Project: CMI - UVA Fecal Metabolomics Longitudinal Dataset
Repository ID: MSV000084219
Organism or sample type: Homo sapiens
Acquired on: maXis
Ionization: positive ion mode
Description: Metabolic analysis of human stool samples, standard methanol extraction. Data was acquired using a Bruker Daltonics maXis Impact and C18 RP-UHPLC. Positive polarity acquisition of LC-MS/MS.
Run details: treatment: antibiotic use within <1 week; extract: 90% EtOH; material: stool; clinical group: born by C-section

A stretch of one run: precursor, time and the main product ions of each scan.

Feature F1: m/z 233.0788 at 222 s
233.0800:1000
217.1422:491
189.1121:154
199.1278:106
218.1481:94
153.0935:85
217.1712:80
209.0726:78
153.0265:75
197.0120:72
102.9645:69
84.9612:62
130.0435:62
106.9913:60
91.0567:58
117.0644:58
128.9840:58
149.0611:58
152.0609:55
200.0886:54
173.0141:52
77.0380:46

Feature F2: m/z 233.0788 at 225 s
233.0800:1000
229.0717:162
200.1071:89
105.0359:80
77.0401:78
197.0109:69
225.1098:69
189.0833:63
193.0994:62
101.9648:57
134.0449:56
161.0122:55
81.0576:52
217.1275:52
84.9617:50
128.9842:42
137.0948:42
157.0974:42
193.0042:40
170.0978:37
165.0747:34
203.0470:33

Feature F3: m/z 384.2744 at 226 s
384.2773:1000
121.0990:201
163.1459:152
96.0892:99
155.1073:87
77.0407:84
214.0829:83
282.1572:82
107.0839:77
164.1496:76
332.2327:69
165.0327:68
85.0272:65
236.1348:65
79.0511:64
181.0582:63
263.1172:63
270.2126:63
382.2569:63
227.1632:59
135.1129:58
99.0504:57

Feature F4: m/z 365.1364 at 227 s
365.1384:1000
363.2474:94
121.0653:78
251.2128:52
157.0597:48
119.0835:45
199.1319:44
261.0632:44
295.1340:42
253.1546:42
209.2052:41
273.7694:41
158.1052:40
283.0632:40
304.2339:40
179.1469:39
243.0983:39
349.2373:39
131.0489:38
138.0623:38
197.0078:38
319.1885:38

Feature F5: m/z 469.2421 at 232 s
469.2433:1000
160.9908:159
467.2466:156
466.2946:140
125.0956:134
165.0861:127
466.3602:125
98.0602:102
326.2040:99
293.7160:95
101.0602:94
217.0773:92
382.1063:92
396.2093:92
298.1220:90
245.0895:88
206.0831:87
165.1279:80
91.0553:78
161.0926:78
354.2531:78
449.8042:78

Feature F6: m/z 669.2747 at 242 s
669.2741:1000
609.2556:148
169.1010:141
227.1409:123
227.0520:79
207.1174:69
155.0869:68
142.0713:67
337.1072:67
293.2220:65
171.1112:61
355.2694:55
460.2497:55
85.0635:54
112.9883:54
183.0816:54
667.4023:54
95.0495:53
460.3071:53
105.0708:51
112.9693:51
429.6948:50

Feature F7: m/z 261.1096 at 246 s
261.1090:1000
176.0819:196
192.0921:123
74.9738:120
117.0197:120
170.0852:117
180.0780:107
120.0796:104
246.2173:104
102.0135:101
234.9997:95
89.0199:91
117.0695:88
157.0127:85
212.0132:85
243.0873:82
122.9443:73
132.9594:73
229.0752:73
227.0430:63
227.1264:63
143.1038:57

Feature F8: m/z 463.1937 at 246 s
463.1938:1000
443.2635:102
95.0857:61
89.0588:59
262.1808:59
125.0922:54
140.0702:54
144.0782:54
333.1876:51
343.1187:51
254.0884:48
171.0388:45
243.0956:43
408.1654:39
461.3444:39
107.0871:38
363.1752:38
204.9707:38
348.2005:38
359.1544:38
111.0991:37
117.0034:37

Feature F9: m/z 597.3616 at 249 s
597.3609:1000
595.3478:205
541.3481:115
121.0662:90
227.1330:90
594.2892:79
85.0632:71
245.1446:68
259.0836:66
113.0916:65
211.0745:63
189.1142:62
337.2668:58
151.0754:56
126.0544:55
525.1444:55
141.1013:54
307.1770:54
355.1839:53
409.2807:53
432.3133:53
542.3381:53

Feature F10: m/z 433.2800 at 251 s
137.0446:1000
415.2721:487
433.2792:162
119.0320:139
416.2700:94
413.3047:89
142.0743:67
129.0702:63
257.1934:63
217.0792:61
138.1340:60
239.1419:60
240.1835:60
201.1667:59
315.1588:58
431.2426:57
157.1042:54
185.1323:54
175.1503:53
277.1407:53
414.3118:53
247.1467:49

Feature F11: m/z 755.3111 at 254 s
755.3063:1000
93.0701:132
635.2556:132
155.0845:98
313.1789:96
455.1993:96
575.2432:94
253.1538:89
171.1143:86
695.3010:86
273.0869:84
515.2222:83
751.4666:81
245.0673:80
225.1019:78
196.1177:75
314.1829:75
165.0685:68
474.3189:67
753.4932:65
168.0916:63
752.4852:63

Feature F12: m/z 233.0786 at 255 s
233.0808:1000
215.0235:209
84.0921:117
125.0513:117
219.0602:101
217.1577:98
183.0287:91
116.0329:89
135.0379:89
131.0753:86
146.0799:86
132.9570:79
105.0322:77
142.0443:77
214.1273:77
219.1033:77
160.9894:72
176.9834:72
155.1049:70
164.9899:70
160.0043:67
119.0469:58

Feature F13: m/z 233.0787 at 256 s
233.0813:1000
84.9627:177
215.0241:147
105.0718:105
197.0230:101
123.0399:99
143.9954:97
214.1195:93
147.0472:86
134.0929:84
139.0041:80
161.0293:78
95.0828:76
105.0292:74
121.0641:74
179.0257:72
217.0372:72
160.9882:69
187.1378:67
130.9981:63
178.9989:63
191.9589:61

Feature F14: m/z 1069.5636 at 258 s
423.3619:1000
567.4018:608
424.3630:375
243.2100:364
405.3535:353
145.0471:281
147.0644:279
217.1946:267
85.0275:247
127.0378:235
141.0172:196
161.1345:182
568.4019:173
924.5016:145
600.4100:143
347.1152:141
581.3887:141
743.4479:138
205.1577:136
283.2460:127
153.9995:117
189.1624:115

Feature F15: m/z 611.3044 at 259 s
611.3069:1000
125.0969:100
609.3005:64
211.0930:61
97.1004:58
423.1966:58
161.0974:57
239.1244:51
395.1947:48
213.1087:44
309.1118:44
227.1205:41
437.2178:41
529.2070:40
153.0929:39
204.1368:39
608.3503:39
438.2186:38
608.3917:38
81.0712:36
584.1973:36
197.0327:35

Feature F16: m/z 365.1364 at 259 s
365.1410:1000
363.1820:122
195.0457:102
363.2616:97
363.2120:92
304.0001:87
340.0102:86
210.1237:84
319.6880:82
77.0072:74
97.0624:74
286.9026:70
327.2661:69
258.0959:67
265.1376:65
291.1988:65
345.0100:65
195.1303:64
197.0841:64
105.0697:62
107.0845:62
183.0986:62

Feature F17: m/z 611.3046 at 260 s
611.3082:1000
609.3300:162
93.0694:90
161.0937:89
351.1964:89
437.2281:86
99.0432:85
437.2068:82
297.1144:81
157.0927:76
227.1315:76
349.1603:68
404.0912:62
519.3098:60
457.8995:59
109.0961:58
146.0994:58
171.1006:56
211.0974:56
389.2098:56
471.2132:56
608.3514:56

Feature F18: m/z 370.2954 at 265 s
370.2978:1000
85.0277:567
311.2200:126
312.2291:98
144.0969:55
83.0465:43
149.1279:43
207.1131:43
241.1443:41
259.0935:40
149.0605:39
105.0324:37
105.0735:34
216.0848:34
197.0137:32
269.0678:31
319.6734:31
288.1323:31
368.2937:29
91.0556:29
107.0693:28
158.9524:27

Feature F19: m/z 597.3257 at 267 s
597.3311:1000
595.3477:410
227.1307:150
377.1081:139
93.0684:118
455.1975:114
144.0178:112
369.1953:112
498.5043:110
595.4226:110
491.7885:108
145.1020:104
291.2293:98
380.1730:98
259.1712:96
270.1314:96
279.0602:94
157.1348:92
594.4839:92
285.1220:91
482.1781:91
160.9903:89

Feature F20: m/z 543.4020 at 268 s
298.2757:1000
543.4028:259
227.1376:218
337.1071:204
498.4877:194
299.2812:185
451.4871:146
246.1403:125
119.0879:112
507.5093:112
140.0464:103
480.4844:103
283.9429:97
245.1403:94
280.2641:93
285.1401:91
453.3680:88
541.3251:88
412.2956:87
133.0985:81
453.9587:79
477.7232:76

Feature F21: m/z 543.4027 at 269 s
298.2752:1000
245.1489:417
337.1037:343
299.2809:323
507.4956:311
498.4977:281
280.2644:249
125.0975:243
323.2758:243
109.0992:216
407.3744:198
229.9195:186
431.2805:186
197.1341:180
209.0733:169
453.3648:169
121.0642:163
345.1733:163
153.9859:160
243.1086:160
321.1487:154
251.1777:151

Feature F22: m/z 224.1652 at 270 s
224.1621:1000
136.0785:322
138.1264:148
206.1529:148
105.0364:117
164.9429:73
86.0320:67
133.0400:65
160.9920:65
137.0824:64
109.0964:57
126.9698:57
165.1652:57
145.1084:54
211.1073:54
81.0664:53
87.0468:53
190.9957:53
179.0596:51
213.7745:47
189.1006:36
178.9917:33

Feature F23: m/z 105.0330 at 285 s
105.0332:1000
77.0382:252
95.0483:137
81.0332:10

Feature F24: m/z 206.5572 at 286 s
105.0342:1000
197.0110:265
106.0374:212
77.0379:169
160.9922:161
179.0002:96
150.9865:87
95.0477:79
136.9698:51
164.9866:44
105.0676:40
131.0824:40
204.0595:40
81.0319:36
123.0798:36
131.0503:35
148.9837:35
185.7930:35
195.0510:34
92.9998:33
183.9974:33
198.0144:33

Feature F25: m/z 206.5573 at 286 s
105.0330:1000
179.0037:147
77.0377:122
197.0083:106
160.9889:88
198.0160:84
106.0342:52
150.9838:39
81.0326:38
195.0464:22
184.0134:21

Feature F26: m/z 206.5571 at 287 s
105.0331:1000
106.0368:98
197.0149:96
179.0032:92
160.9901:78
195.0518:61
77.0375:49
204.0574:35
186.2138:22

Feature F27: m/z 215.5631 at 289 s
105.0350:1000
197.0110:319
203.0932:166
197.1122:146
97.9921:142
97.0652:139
193.0419:125
153.9357:122
141.0864:119
168.0861:119
100.9872:112
131.9294:108
199.0522:108
123.0792:102
152.1444:98
106.9385:95
133.0426:95
132.9568:78
147.0319:78
178.9982:51

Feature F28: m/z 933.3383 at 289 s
619.2236:1000
469.0459:475
620.2299:372
197.0131:228
451.0399:220
160.9903:176
179.0003:167
149.0589:137
187.0057:131
637.2399:122
371.0778:107
667.3036:98
389.0883:97
399.2503:83
621.2247:76
811.2776:75
929.3666:73
267.0565:72
638.2286:71
215.0230:66
337.1271:65
249.0454:56

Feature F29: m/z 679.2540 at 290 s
365.1376:1000
337.1060:833
366.1391:215
619.2211:149
338.1039:95
243.0946:73
365.1951:71
149.0577:69
620.2245:58
145.0994:52
637.2162:52
245.2338:49
675.4515:45
205.0900:38
337.0587:38
242.2173:37
103.0890:36
311.1694:36
489.3813:36
79.0543:35
118.0821:35
223.1380:35

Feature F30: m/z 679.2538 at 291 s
365.1374:1000
337.1060:422
95.0847:157
366.1420:114
263.2365:113
619.2277:99
338.1003:89
337.2793:80
163.0606:75
245.2296:71
160.9914:67
677.4296:49
123.1150:43
370.2076:43
85.0268:41
121.1011:40
673.3007:40
149.0560:39
205.0234:36
562.3074:35
227.1249:33
97.1028:33
